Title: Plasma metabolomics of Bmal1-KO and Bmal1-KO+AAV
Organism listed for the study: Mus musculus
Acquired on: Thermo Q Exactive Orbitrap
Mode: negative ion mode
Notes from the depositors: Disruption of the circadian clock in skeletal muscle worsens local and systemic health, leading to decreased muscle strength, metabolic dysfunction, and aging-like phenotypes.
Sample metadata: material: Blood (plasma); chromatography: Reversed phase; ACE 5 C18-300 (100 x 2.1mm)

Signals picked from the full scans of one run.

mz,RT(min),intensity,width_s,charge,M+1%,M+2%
318.938,0.78,5.7e5,1,-,-,-
173.009,0.78,5.5e5,1,-,-,-
334.912,0.78,5.4e5,1,-,-,-
172.852,0.78,5.1e5,2,-,-,-
181.038,0.78,3.9e5,2,-,-,-
417.795,0.78,3.7e5,2,-,-,-
450.828,0.78,3.2e5,1,-,-,-
361.832,0.78,2.0e5,2,-,-,-
454.822,0.78,1.9e5,2,-,-,-
329.831,0.78,1.8e5,2,-,-,-
146.059,0.78,1.7e5,2,-,-,-
510.784,0.78,1.3e5,2,-,-,-
191.986,0.79,6.0e5,2,-,-,-
249.019,0.79,5.8e5,2,-,-,-
231.027,0.79,5.6e5,3,-,-,-
157.008,0.79,4.6e5,2,-,-,-
317.851,0.79,4.5e5,1,-,-,-
220.036,0.79,3.6e5,2,-,-,-
213.967,0.79,3.2e5,2,-,-,-
468.799,0.79,1.4e5,1,-,-,-
229.012,0.79,7.7e5,2,-,-,-
452.826,0.79,4.4e5,2,-,-,-
127.051,0.79,3.9e5,3,-,-,-
331.828,0.79,3.0e5,2,-,-,-
394.867,0.79,2.1e5,2,-,-,-
378.893,0.79,1.9e5,2,-,-,-
253.009,0.79,1.8e5,3,-,-,-
157.014,0.79,1.7e5,2,-,-,-
348.920,0.79,7.2e5,4,-,-,-
186.829,0.79,6.6e5,3,-,-,-
276.953,0.79,5.7e5,1,-,-,-
269.929,0.79,5.2e5,2,-,-,-
320.935,0.79,4.6e5,2,-,-,-
343.861,0.79,4.5e5,2,-,-,-
88.040,0.79,4.3e5,1,-,-,-
278.949,0.79,2.9e5,2,-,-,-
329.885,0.79,1.9e5,1,-,-,-
199.019,0.79,5.8e5,2,-,-,-
290.962,0.79,5.8e5,2,-,-,-
336.909,0.79,5.2e5,2,-,-,-
